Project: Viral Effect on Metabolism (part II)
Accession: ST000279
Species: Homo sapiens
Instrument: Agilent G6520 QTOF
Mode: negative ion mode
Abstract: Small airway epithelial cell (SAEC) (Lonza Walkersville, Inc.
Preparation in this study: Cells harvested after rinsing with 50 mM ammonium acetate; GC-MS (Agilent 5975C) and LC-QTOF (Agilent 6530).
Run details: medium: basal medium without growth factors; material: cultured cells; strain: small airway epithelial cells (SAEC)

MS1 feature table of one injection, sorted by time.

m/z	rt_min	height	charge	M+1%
165.020	0.20	2.9e3	-	-
293.179	0.20	2.7e3	-	-
191.019	0.20	2.6e3	-	-
158.913	0.20	1.6e3	-	-
160.912	0.20	1.4e3	-	-
230.992	0.24	2.7e3	-	-
345.090	0.24	1.6e3	-	-
394.977	0.24	1.4e3	-	-
196.995	0.24	1.2e3	-	-
480.968	0.24	1.1e3	-	-
291.099	0.25	1.4e3	-	-
156.950	0.25	1.1e3	-	-
234.046	0.29	1.7e3	-	-
248.053	0.30	1.9e3	-	-
894.946	0.32	1.1e3	-	-
263.041	0.34	2.9e3	-	-
173.958	0.35	1.7e3	-	-
366.054	0.35	1.1e3	-	-
344.993	0.39	1.3e3	-	-
291.100	0.44	1.8e3	-	-
248.053	0.47	2.1e3	-	-
344.988	0.47	1.4e3	-	-
265.029	0.47	1.3e3	-	-
347.086	0.49	1.3e3	-	-
388.133	0.50	1.0e3	-	-
132.999	0.52	1.6e3	-	-
325.180	0.52	1.5e3	-	-
316.063	0.57	1.2e3	-	-
235.044	0.57	1.1e3	-	-
257.240	0.59	1.0e3	-	-
196.996	0.62	1.3e3	-	-
210.924	0.62	1.1e3	-	-
344.994	0.64	1.2e3	-	-
263.104	0.64	1.2e3	-	-
347.008	0.65	1.0e3	-	-
365.266	0.67	1.5e3	-	-
263.101	0.69	1.4e3	-	-
327.016	0.70	1.7e3	-	-
407.277	0.70	1.1e3	-	-
265.029	0.72	1.4e3	-	-
233.002	0.74	1.8e3	-	-
196.993	0.74	1.3e3	-	-
289.075	0.75	1.2e3	-	-
258.919	0.79	1.1e3	-	-
311.169	0.82	1.6e3	-	-
423.100	0.84	1.2e3	-	-
244.985	0.84	1.1e3	-	-
271.026	0.85	1.6e3	-	-
480.970	0.85	1.4e3	-	-
432.262	0.85	1.2e3	-	-
261.125	0.85	1.1e3	-	-
352.855	0.87	1.1e3	-	-
194.987	0.89	1.4e3	-	-
254.074	0.89	1.0e3	-	-
287.100	0.94	1.5e3	-	-
293.177	0.95	1.1e3	-	-
344.987	0.97	1.3e3	-	-
258.922	0.97	1.2e3	-	-
414.250	0.97	1.2e3	-	-
397.136	1.00	1.2e3	-	-
156.950	1.00	1.1e3	-	-
289.073	1.02	1.3e3	-	-
316.064	1.02	1.1e3	-	-
263.101	1.04	1.1e3	-	-
341.029	1.07	1.7e3	-	-
347.008	1.07	1.3e3	-	-
339.200	1.07	1.1e3	-	-
210.918	1.09	1.5e3	-	-
312.985	1.09	1.1e3	-	-
138.020	1.09	1.0e3	-	-
366.052	1.12	1.0e3	-	-
271.020	1.14	1.9e3	-	-
183.008	1.14	1.4e3	-	-
352.088	1.14	1.1e3	-	-
287.043	1.15	1.1e3	-	-
263.104	1.15	1.1e3	-	-
383.121	1.15	1.0e3	-	-
156.948	1.19	1.1e3	-	-
344.994	1.19	1.1e3	-	-
263.041	1.20	2.6e3	-	-
250.034	1.20	1.0e3	-	-
254.078	1.24	1.3e3	-	-
265.026	1.24	1.3e3	-	-
369.100	1.24	1.1e3	-	-
291.105	1.25	1.6e3	-	-
196.996	1.25	1.2e3	-	-
312.988	1.27	1.4e3	-	-
394.974	1.29	1.7e3	-	-
352.036	1.29	1.3e3	-	-
276.049	1.29	1.2e3	-	-
212.073	1.29	1.1e3	-	-
195.046	1.29	1.1e3	-	-
344.986	1.32	1.3e3	-	-
261.126	1.34	1.1e3	-	-
248.054	1.35	2.4e3	-	-
137.028	1.37	1.1e3	-	-
188.940	1.39	1.3e3	-	-
210.922	1.39	1.2e3	-	-
269.043	1.40	1.7e3	-	-
423.097	1.40	1.2e3	-	-
